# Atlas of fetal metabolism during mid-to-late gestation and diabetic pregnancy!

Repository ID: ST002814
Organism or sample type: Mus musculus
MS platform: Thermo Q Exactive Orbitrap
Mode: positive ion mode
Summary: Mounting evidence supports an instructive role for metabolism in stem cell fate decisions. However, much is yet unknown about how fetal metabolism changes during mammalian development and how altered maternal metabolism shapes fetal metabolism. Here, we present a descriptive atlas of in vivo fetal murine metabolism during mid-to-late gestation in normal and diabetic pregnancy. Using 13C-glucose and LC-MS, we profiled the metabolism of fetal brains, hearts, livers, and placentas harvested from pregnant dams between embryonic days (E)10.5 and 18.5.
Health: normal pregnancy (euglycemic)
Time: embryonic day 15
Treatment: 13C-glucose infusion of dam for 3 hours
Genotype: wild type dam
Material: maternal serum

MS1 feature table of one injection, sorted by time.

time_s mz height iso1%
924 376.890 5.4e3 -
924 275.956 4.5e3 -
928 212.105 2.4e4 -
928 538.837 8.3e3 -
928 419.891 6.5e3 -
928 186.123 4.8e3 -
928 221.979 4.4e3 -
931 202.068 4.3e4 14
931 212.058 2.8e4 -
931 236.072 1.8e4 -
931 335.156 5.5e3 -
934 143.039 1.4e5 -
934 374.902 4.2e4 17
934 126.052 2.1e4 -
934 300.921 1.5e4 -
934 242.906 1.3e4 -
934 156.002 6.4e3 -
934 102.013 6.1e3 -
934 138.055 4.8e3 -
938 142.948 9.1e4 -
938 219.982 4.4e4 -
938 212.013 3.1e4 -
938 212.081 1.0e4 -
938 222.945 8.7e3 -
938 208.088 7.7e3 -
938 183.974 4.8e3 -
938 331.172 4.2e3 -
942 212.059 3.0e4 -
942 203.052 1.8e4 -
942 120.023 1.2e4 -
942 212.115 1.0e4 -
942 142.026 9.8e3 -
942 212.071 8.9e3 -
942 218.042 7.7e3 -
942 272.032 6.2e3 -
942 188.091 4.4e3 -
942 215.157 4.0e3 -
945 119.039 7.1e4 -
945 418.891 4.1e4 -
945 180.903 1.3e4 -
945 536.861 1.2e4 -
945 458.884 1.1e4 -
945 163.029 1.0e4 -
945 215.076 9.8e3 -
945 146.925 9.7e3 -
945 140.959 9.3e3 -
945 258.979 8.0e3 -
945 252.048 6.4e3 -
945 344.891 5.5e3 -
945 198.148 5.1e3 -
945 123.117 4.9e3 -
949 250.050 7.1e4 -
949 195.982 3.4e4 -
949 438.839 1.5e4 -
949 384.904 1.2e4 -
949 162.070 1.1e4 -
949 178.968 9.2e3 -
949 476.850 8.4e3 -
949 160.901 8.0e3 -
949 173.128 7.4e3 -
949 240.918 6.8e3 -
949 142.938 6.6e3 -
949 462.881 6.4e3 -
949 118.120 5.8e3 -
949 255.068 5.0e3 -
949 184.965 4.7e3 -
949 150.026 4.3e3 -
952 144.927 1.4e5 -
952 296.925 3.8e4 -
952 340.914 3.0e4 -
952 422.863 2.1e4 -
952 159.995 1.4e4 -
952 196.966 1.4e4 -
952 544.802 7.0e3 -
952 522.821 6.8e3 -
952 376.016 5.2e3 -
956 164.930 8.0e4 -
956 266.914 1.0e4 -
956 278.927 5.5e3 -
960 184.919 6.1e4 -
960 218.948 3.6e4 -
960 186.911 3.6e4 -
960 250.891 3.1e4 -
960 362.896 2.5e4 -
960 406.886 2.2e4 -
960 296.050 2.1e4 -
960 340.040 1.5e4 -
960 328.909 1.5e4 -
960 524.855 1.4e4 -
960 204.922 1.4e4 -
960 262.937 1.2e4 -
960 528.828 1.2e4 -
960 306.927 1.1e4 -
960 462.856 1.0e4 -
960 188.027 9.3e3 -
960 225.966 9.1e3 -
960 608.837 8.5e3 -
960 384.878 8.4e3 -
960 490.868 8.0e3 -
960 248.911 7.0e3 -
960 204.912 5.3e3 -
960 187.096 4.5e3 -
963 226.904 3.5e4 -
963 266.896 2.2e4 -
963 362.021 1.7e4 -
963 144.065 1.5e4 -
963 212.179 1.3e4 -
963 402.014 1.3e4 -
963 284.919 1.3e4 -
963 424.022 1.0e4 -
963 306.901 1.0e4 -
963 542.854 9.6e3 -
963 310.911 9.4e3 -
963 396.873 8.8e3 -
963 270.893 8.1e3 -
963 550.810 7.0e3 -
966 145.018 1.2e4 -
966 612.810 6.8e3 -
966 121.019 6.7e3 -
966 129.066 5.7e3 -
970 231.115 1.5e4 -
970 444.848 1.4e4 -
970 139.050 7.6e3 -
970 136.075 6.9e3 -
970 126.055 6.7e3 -
973 142.005 3.4e4 -
973 212.130 1.6e4 -
976 927.283 2.1e4 -
980 128.935 9.5e4 -
980 228.950 3.4e4 -
980 854.292 1.7e4 -
983 128.993 2.8e5 -
983 169.005 1.2e5 -
983 853.791 8.2e4 -
983 180.963 4.8e4 -
983 791.790 2.9e4 -
983 875.771 2.7e4 -
983 917.765 2.5e4 -
987 168.887 2.6e5 -
987 147.998 1.9e5 -
987 758.818 1.7e5 -
987 168.938 1.7e5 -
987 685.827 1.3e5 -
987 636.790 1.1e5 -
987 234.820 1.1e5 -
987 128.933 9.7e4 -
987 811.799 9.4e4 -
987 235.010 9.0e4 -
987 926.781 8.3e4 -
987 128.942 7.8e4 -
987 140.971 7.8e4 -
987 895.782 7.7e4 -
987 104.008 7.5e4 -
987 484.893 7.3e4 -
987 296.780 7.0e4 -
987 937.773 6.8e4 -
987 831.809 6.6e4 -
987 296.862 6.6e4 -
987 297.050 6.1e4 -
987 990.754 6.1e4 -
987 274.860 5.8e4 -
987 274.955 5.6e4 -
987 612.836 5.0e4 -
987 212.032 4.9e4 -
987 256.058 4.8e4 -
987 780.799 4.5e4 -
987 623.827 4.5e4 -
987 915.790 4.4e4 -
987 318.746 3.7e4 -
987 168.929 3.4e4 -
987 106.942 3.0e4 -
987 707.808 2.9e4 -
987 801.310 2.6e4 -
987 106.959 2.6e4 -
987 770.310 2.5e4 -
987 959.752 2.4e4 -
987 885.293 2.3e4 -
987 378.877 2.0e4 -
990 486.837 2.4e5 -
990 590.854 2.3e5 15
990 968.773 2.3e5 15
990 674.836 2.3e5 -
990 621.854 2.2e5 -
990 822.791 2.2e5 10
990 552.808 2.1e5 -
990 530.827 2.1e5 -
990 614.808 2.0e5 -
990 862.809 1.9e5 -
990 663.845 1.9e5 18
990 705.836 1.8e5 -
990 643.836 1.7e5 -
990 698.791 1.6e5 -
990 579.863 1.5e5 -
990 211.951 1.5e5 -
990 906.772 1.5e5 15
990 946.792 1.4e5 -
990 842.799 1.4e5 -
990 601.845 1.3e5 -
990 727.818 1.2e5 -
990 747.827 1.1e5 -
990 789.817 1.0e5 21
990 760.790 1.0e5 -
990 769.808 1.0e5 -
990 559.854 1.0e5 -
990 537.872 9.2e4 -
990 517.863 8.2e4 -
990 696.817 7.5e4 -
990 186.956 7.5e4 -
990 190.953 7.3e4 -
990 782.773 7.3e4 -
990 314.901 7.2e4 -
990 506.872 7.1e4 -
990 528.854 6.3e4 -
990 720.772 6.3e4 -
990 873.800 6.2e4 -
990 70.316 6.0e4 -
990 209.972 5.9e4 -
990 864.780 5.7e4 -
990 928.755 5.4e4 -
990 317.915 4.9e4 -
990 77.204 4.8e4 -
990 658.770 4.8e4 -
990 398.884 4.7e4 -
990 675.337 4.4e4 -
990 979.764 4.4e4 -
990 843.301 4.2e4 -
990 633.346 4.2e4 -
990 79.647 4.1e4 -
990 717.328 4.1e4 -
990 497.853 3.2e4 -
990 957.782 3.0e4 -
990 224.185 3.0e4 -
990 790.319 2.7e4 79
990 184.961 2.6e4 -
990 72.758 2.4e4 -
990 166.974 2.4e4 -
990 82.027 2.2e4 -
990 88.978 2.1e4 -
993 168.921 2.6e5 -
993 105.042 2.4e5 -
993 168.953 1.6e5 -
993 168.939 1.6e5 -
993 168.971 1.5e5 -
993 128.959 1.3e5 -
993 234.877 1.1e5 -
993 235.013 1.0e5 -
993 234.904 8.5e4 -
993 168.966 8.1e4 -
993 234.959 6.2e4 -
993 168.975 5.9e4 -
993 206.943 5.7e4 -
993 592.800 5.7e4 -
993 475.872 3.2e4 -
993 124.097 3.1e4 -
993 804.754 3.0e4 -
993 107.001 2.9e4 -
993 212.901 2.5e4 -
993 358.842 2.3e4 -
996 169.003 2.6e5 -
996 168.889 1.8e5 -
996 128.945 9.2e4 -
996 682.822 7.9e4 -
996 128.963 7.9e4 -
996 640.832 7.6e4 -
996 598.841 7.2e4 -
996 629.840 7.2e4 -
996 724.813 6.9e4 -
996 250.932 4.8e4 -
996 168.933 3.7e4 -
1000 732.800 2.7e5 -
1000 710.818 2.4e5 -
1000 462.818 2.0e5 -
1000 586.818 2.0e5 -
1000 816.782 1.8e5 -
1000 168.922 1.7e5 -
1000 670.800 1.6e5 -
1000 128.932 1.2e5 -
1000 794.800 1.1e5 -
1000 900.764 1.0e5 -
1000 692.782 9.7e4 -
1000 128.964 9.4e4 -
1000 754.782 9.0e4 -
1000 608.800 8.7e4 -
1000 568.782 7.5e4 -
1000 838.764 7.1e4 -
1000 984.746 6.5e4 -
1000 546.800 6.5e4 -
1000 136.021 5.6e4 -
1000 502.811 5.0e4 -
1000 168.915 5.0e4 -
1000 878.783 4.1e4 -
1000 922.745 3.8e4 -
1000 168.960 3.7e4 -
1000 124.087 2.4e4 -
1000 106.984 1.9e4 -
1003 440.836 2.4e5 -
1003 524.818 1.2e5 -
1003 144.903 8.2e4 -
1003 916.738 7.6e4 -
1003 714.764 6.9e4 -
1003 184.854 5.4e4 -
1003 708.755 4.8e4 -
1003 358.852 4.6e4 -
1003 270.899 4.1e4 -
1003 730.738 4.1e4 -
1003 562.775 3.7e4 -
1003 374.865 3.6e4 -
1003 250.848 3.5e4 -
1003 728.790 3.5e4 -
1006 144.908 2.8e5 -
1006 664.792 2.6e5 -
1006 642.810 2.4e5 -
1006 518.810 2.1e5 -
1006 412.821 2.0e5 -
1006 726.792 1.5e5 -
1006 144.882 1.5e5 -
1006 456.810 1.5e5 -
1006 224.911 1.5e5 -
1006 748.774 1.4e5 -
1006 478.792 1.4e5 -
1006 602.792 1.4e5 -
1006 292.881 1.3e5 -
1006 686.774 1.1e5 -
1006 832.756 9.5e4 -
1006 540.792 8.4e4 -
1006 810.774 7.7e4 -
1006 144.938 7.2e4 -
1006 582.809 6.8e4 -
1006 624.774 6.3e4 -
1006 932.712 5.8e4 -
1006 646.757 5.1e4 -
1006 666.791 4.2e4 -
1006 622.800 3.8e4 -
1006 588.796 3.1e4 -
1006 518.784 2.7e4 -
1006 500.867 2.2e4 -
1010 144.973 2.8e5 -
1010 434.828 2.7e5 -
1010 284.875 2.3e5 -
1010 144.922 1.7e5 -
1010 680.766 1.7e5 -
1010 144.933 1.6e5 -
1010 144.920 1.5e5 -
1010 764.748 1.3e5 -
1010 160.954 1.2e5 -
1010 618.766 9.1e4 -
1010 144.916 8.4e4 -
1010 184.985 8.4e4 -
1010 184.891 8.0e4 -
1010 702.748 7.9e4 -
1010 848.730 7.5e4 -
1010 124.943 7.5e4 -
1010 144.936 7.0e4 -
1010 184.928 6.7e4 -
1010 786.730 6.2e4 -
1010 374.826 5.5e4 -
1010 144.940 5.2e4 -
1010 498.827 5.2e4 -
1010 78.974 4.5e4 -
1010 826.748 4.4e4 -
1010 200.968 4.3e4 -
1010 78.948 4.2e4 -
1010 682.765 4.0e4 -
1010 660.782 3.9e4 -
1010 640.747 3.8e4 -
1010 948.685 3.7e4 -
1010 536.782 3.5e4 -
1010 520.809 3.4e4 -
1010 222.916 3.3e4 -
1010 430.792 3.2e4 -
1010 436.826 3.2e4 -
1010 272.032 3.0e4 -
1010 227.925 2.9e4 -
1010 842.721 2.8e4 -
1010 662.731 2.7e4 -
1010 578.749 2.6e4 -
1013 80.954 2.6e5 -
1013 512.802 2.3e5 -
1013 144.946 2.2e5 -
1013 490.820 2.1e5 -
1013 388.802 2.1e5 -
1013 450.802 1.6e5 -
1013 658.784 1.5e5 -
1013 246.881 1.4e5 -
1013 144.906 1.3e5 -
1013 534.784 1.2e5 -
1013 428.796 1.2e5 -
1013 368.818 1.1e5 -
1013 696.740 1.1e5 -
1013 742.766 1.1e5 -
1013 472.784 1.1e5 -
1013 780.722 8.7e4 -
1013 550.758 8.4e4 -
1013 494.766 7.4e4 -
1013 598.783 6.7e4 -
1013 718.722 6.4e4 -
1013 184.948 6.2e4 -
1013 634.740 6.1e4 -
1013 492.819 5.7e4 -
1013 864.705 5.7e4 -
